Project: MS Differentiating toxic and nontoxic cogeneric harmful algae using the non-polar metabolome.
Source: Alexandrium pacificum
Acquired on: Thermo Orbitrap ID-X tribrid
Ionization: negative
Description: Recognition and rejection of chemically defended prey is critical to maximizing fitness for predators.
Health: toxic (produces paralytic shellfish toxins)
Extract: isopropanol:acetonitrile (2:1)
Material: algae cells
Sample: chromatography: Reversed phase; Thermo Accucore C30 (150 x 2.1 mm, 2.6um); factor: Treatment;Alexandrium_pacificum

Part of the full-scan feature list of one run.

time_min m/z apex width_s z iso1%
3.47 1602.058 2.5e5 5 1 105
3.47 173.436 2.4e5 6 - -
3.47 1614.027 1.5e5 3 1 144
3.48 769.484 7.8e5 4 1 19
3.48 1553.956 2.8e5 4 1 66
3.48 805.503 2.2e5 4 1 49
3.48 721.449 2.1e5 6 - -
3.48 867.412 1.7e5 4 - -
3.49 1145.682 5.7e5 4 1 74
3.49 677.442 3.4e5 4 - -
3.49 673.468 2.3e5 3 1 35
3.49 865.408 1.7e5 4 - -
3.50 730.475 5.2e5 4 1 37
3.50 1600.045 2.3e5 4 1 100
3.50 1632.071 1.7e5 4 1 125
3.50 759.491 1.6e5 4 - -
3.50 771.546 1.6e5 4 - -
3.50 813.481 1.5e5 7 1 68
3.50 774.516 1.3e5 5 - -
3.51 849.585 4.2e5 5 1 64
3.51 745.518 1.8e5 4 - -
3.51 1237.778 1.4e5 3 - -
3.52 809.509 1.4e5 5 - -
3.53 1366.976 8.3e5 3 1 74
3.53 877.580 5.9e5 4 1 55
3.53 1386.981 2.6e5 2 1 113
3.53 999.498 1.8e5 4 1 88
3.54 957.580 8.9e5 4 1 56
3.54 705.471 8.5e5 5 1 41
3.54 794.506 7.6e5 4 1 30
3.54 656.466 2.2e5 2 - -
3.54 714.478 1.5e5 3 - -
3.54 891.530 1.5e5 3 - -
3.55 734.483 4.8e5 2 1 32
3.55 1625.101 3.4e5 3 1 153
3.55 794.543 2.2e5 4 1 59
3.56 620.489 3.4e5 7 1 41
3.56 639.438 2.2e5 2 - -
3.56 1495.061 1.6e5 3 1 70
3.56 1507.112 1.5e5 3 - -
3.57 869.542 5.1e5 5 1 42
3.57 1764.234 4.4e5 3 1 97
3.57 842.561 2.3e5 4 1 45
3.57 764.545 1.4e5 4 1 63
3.58 1634.192 5.6e5 3 1 92
3.58 972.604 4.6e5 4 1 50
3.58 951.235 4.4e5 4 1 59
3.58 894.588 4.0e5 5 1 52
3.58 984.599 2.7e5 4 1 31
3.58 1504.150 2.0e5 3 1 85
3.59 1159.698 1.4e5 4 - -
3.60 1595.155 1.5e5 5 1 108
3.61 654.477 3.0e5 11 1 51
3.61 1725.198 2.9e5 4 1 103
3.61 766.524 1.7e5 6 - -
3.61 699.484 1.4e5 4 - -
3.61 745.517 1.4e5 7 - -
3.62 633.429 5.8e5 6 1 38
3.62 659.445 2.5e5 6 - -
3.62 653.442 2.1e5 4 1 50
3.62 853.563 1.7e5 7 - -
3.62 762.501 1.5e5 3 - -
3.62 829.548 1.4e5 3 - -
3.63 669.495 2.9e5 7 1 50
3.63 837.498 2.5e5 4 1 65
3.63 869.557 2.3e5 11 1 57
3.63 930.632 1.5e5 3 - -
3.64 804.584 7.6e5 4 1 49
3.64 697.449 4.7e5 4 1 35
3.64 794.498 2.7e5 5 - -
3.64 728.519 2.5e5 10 1 23
3.64 623.562 2.2e5 12 - -
3.64 660.461 2.1e5 6 1 52
3.64 1732.168 2.0e5 3 1 108
3.64 1617.140 1.9e5 3 1 95
3.64 691.479 1.6e5 8 - -
3.64 751.573 1.5e5 6 1 58
3.64 725.500 1.4e5 10 1 52
3.64 905.544 1.3e5 3 - -
3.65 933.567 6.5e5 6 1 49
3.65 732.482 4.5e5 6 - -
3.65 591.535 4.1e5 8 1 42
3.65 523.511 3.6e5 6 1 38
3.65 789.529 2.9e5 4 1 41
3.65 551.469 2.8e5 6 1 38
3.65 696.542 2.8e5 3 - -
3.65 719.511 2.4e5 8 - -
3.65 999.498 1.9e5 5 1 88
3.65 759.483 1.5e5 4 1 58
3.66 917.546 4.7e5 4 1 49
3.66 1017.577 3.9e5 4 1 67
3.66 722.469 3.6e5 3 - -
3.66 694.607 1.7e5 10 - -
3.66 660.448 1.4e5 4 - -
3.66 547.438 1.3e5 4 - -
3.67 867.530 6.1e5 6 1 51
3.67 679.458 5.8e5 4 1 48
3.67 712.516 4.8e5 4 1 44
3.67 609.546 3.8e5 11 1 45
3.67 433.263 3.4e5 3 - -
3.67 662.500 3.0e5 4 1 34
3.67 425.400 2.6e5 13 1 41
3.67 705.371 2.6e5 4 - -
3.67 786.530 2.3e5 4 - -
3.67 864.546 2.0e5 6 - -
3.67 643.494 1.9e5 4 - -
3.67 670.433 1.8e5 3 - -
3.67 685.489 1.6e5 3 - -
3.67 549.490 1.5e5 10 - -
3.67 1259.701 1.5e5 6 1 71
3.67 1016.532 1.3e5 3 - -
3.68 595.530 4.9e5 7 1 43
3.68 744.514 4.7e5 8 - -
3.68 621.521 3.5e5 7 - -
3.68 607.530 3.4e5 7 1 44
3.68 861.546 3.1e5 4 1 40
3.68 707.619 2.8e5 8 1 42
3.68 679.588 2.5e5 10 - -
3.68 653.500 2.4e5 8 - -
3.68 566.523 2.4e5 7 - -
3.68 735.615 2.2e5 10 1 48
3.68 647.453 2.1e5 7 1 57
3.68 345.104 2.1e5 10 - -
3.68 231.932 2.1e5 6 - -
3.68 593.515 2.0e5 11 - -
3.68 733.485 2.0e5 8 - -
3.68 735.465 1.9e5 5 - -
3.68 661.577 1.7e5 7 - -
3.68 637.468 1.6e5 4 - -
3.68 565.483 1.6e5 11 - -
3.68 675.593 1.6e5 11 - -
3.68 467.422 1.5e5 4 - -
3.68 749.557 1.5e5 6 - -
3.69 849.585 4.4e5 6 1 71
3.69 727.516 4.4e5 14 - -
3.69 579.535 4.4e5 8 1 42
3.69 293.176 3.0e5 9 - -
3.69 455.422 2.3e5 3 - -
3.69 649.614 2.2e5 9 1 47
3.69 719.620 2.1e5 9 - -
3.69 637.541 2.0e5 8 1 52
3.69 549.454 2.0e5 4 - -
3.69 633.546 1.6e5 11 - -
3.69 983.595 7.7e5 4 1 60
3.69 931.523 7.4e5 4 1 56
3.69 847.569 5.8e5 4 1 59
3.69 481.427 4.2e5 9 - -
3.69 693.604 3.3e5 10 - -
3.69 897.589 2.9e5 4 1 70
3.69 311.296 2.6e5 4 - -
3.69 913.498 2.5e5 3 1 78
3.69 823.569 2.4e5 5 1 67
3.69 969.756 2.3e5 3 1 76
3.69 465.432 1.9e5 7 - -
3.69 811.498 1.8e5 5 - -
3.69 984.679 1.7e5 8 1 85
3.69 513.465 1.5e5 6 - -
3.69 707.583 1.4e5 12 - -
3.69 649.541 1.4e5 7 - -
3.69 170.833 1.3e5 3 - -
3.70 758.498 8.4e5 3 1 51
3.70 746.469 7.5e5 4 - -
3.70 1093.302 5.3e5 4 1 43
3.70 411.221 5.1e5 4 1 22
3.70 845.542 4.7e5 4 1 50
3.70 1361.919 4.2e5 4 1 107
3.70 605.551 3.4e5 8 - -
3.70 663.593 3.0e5 9 1 49
3.70 159.975 2.9e5 5 - -
3.70 677.609 2.4e5 8 1 48
3.70 720.448 2.2e5 4 - -
3.70 749.630 2.1e5 11 - -
3.70 647.598 2.1e5 8 1 50
3.70 173.436 1.9e5 6 - -
3.70 709.599 1.9e5 10 - -
3.70 665.572 1.9e5 10 - -
3.70 551.033 1.7e5 4 - -
3.70 523.474 1.6e5 11 - -
3.70 817.515 1.5e5 4 - -
3.70 308.998 1.4e5 11 - -
3.70 654.503 1.3e5 7 - -
3.71 686.477 6.3e5 4 1 46
3.71 621.546 5.3e5 9 1 52
3.71 451.416 3.1e5 8 - -
3.71 509.459 3.1e5 6 1 46
3.71 1049.661 2.8e5 4 1 55
3.71 749.515 2.6e5 3 1 60
3.71 677.572 2.5e5 8 1 39
3.71 651.557 2.3e5 10 1 56
3.71 664.516 2.0e5 4 - -
3.71 765.625 1.9e5 9 - -
3.71 751.646 1.8e5 11 1 45
3.71 721.599 1.4e5 12 - -
3.71 778.503 1.4e5 3 - -
3.71 168.836 1.3e5 3 - -
3.72 746.506 6.3e5 3 1 33
3.72 1239.652 4.0e5 4 1 66
3.72 695.526 3.6e5 4 1 46
3.72 695.631 3.2e5 7 1 51
3.72 616.461 2.9e5 4 - -
